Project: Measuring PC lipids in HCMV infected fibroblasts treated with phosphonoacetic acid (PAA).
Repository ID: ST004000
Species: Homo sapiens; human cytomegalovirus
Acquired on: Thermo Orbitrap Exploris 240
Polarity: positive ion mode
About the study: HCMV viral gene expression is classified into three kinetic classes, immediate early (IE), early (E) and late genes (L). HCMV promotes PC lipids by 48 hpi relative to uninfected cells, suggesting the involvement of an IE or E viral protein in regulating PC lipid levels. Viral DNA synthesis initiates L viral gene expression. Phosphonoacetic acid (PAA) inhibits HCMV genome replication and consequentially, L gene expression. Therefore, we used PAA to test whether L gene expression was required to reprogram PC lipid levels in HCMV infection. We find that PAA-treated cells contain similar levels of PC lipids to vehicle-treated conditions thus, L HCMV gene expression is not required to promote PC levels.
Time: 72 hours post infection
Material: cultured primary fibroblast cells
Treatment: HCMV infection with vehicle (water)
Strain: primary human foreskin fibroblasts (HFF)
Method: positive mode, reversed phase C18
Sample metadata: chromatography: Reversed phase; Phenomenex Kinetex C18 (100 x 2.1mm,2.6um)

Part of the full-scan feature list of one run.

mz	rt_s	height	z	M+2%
443.2195	830	7.3e4	-	-
1073.0203	831	7.5e5	1	33
1030.9735	831	6.0e5	1	-
1059.0046	831	4.2e5	1	24
1044.9891	831	4.0e5	1	-
993.8811	831	1.8e5	1	-
526.4309	831	1.0e5	-	-
738.5493	831	9.7e4	-	-
753.5680	831	8.5e4	-	-
658.5094	831	7.3e4	-	-
589.1902	832	8.4e4	-	-
766.7436	833	4.8e5	1	-
808.7907	833	2.4e5	-	-
1057.9926	833	2.2e5	-	-
809.7940	833	2.0e5	1	-
236.1725	833	1.1e5	-	-
213.2043	833	9.8e4	-	-
207.1855	833	8.0e4	-	-
800.5941	833	7.5e4	-	-
1014.9420	834	6.3e5	1	28
804.7593	834	3.1e5	1	-
771.6988	834	2.4e5	-	-
1056.9890	834	2.0e5	-	-
850.8369	834	1.8e5	1	-
1071.0052	834	1.5e5	1	-
1085.0216	834	1.5e5	1	-
837.8249	834	1.2e5	-	-
533.4026	834	7.3e4	-	-
1099.0361	835	3.3e5	1	29
907.2595	835	9.1e4	-	-
1019.8988	835	6.6e4	-	-
600.4678	837	9.1e4	-	-
733.4520	837	6.9e4	-	-
266.2228	837	6.9e4	-	-
489.3127	837	6.5e4	-	-
920.9008	838	1.0e5	1	-
976.9263	838	8.9e4	1	-
707.4905	838	8.2e4	-	-
830.7750	840	1.9e5	1	-
240.2323	841	1.2e5	-	-
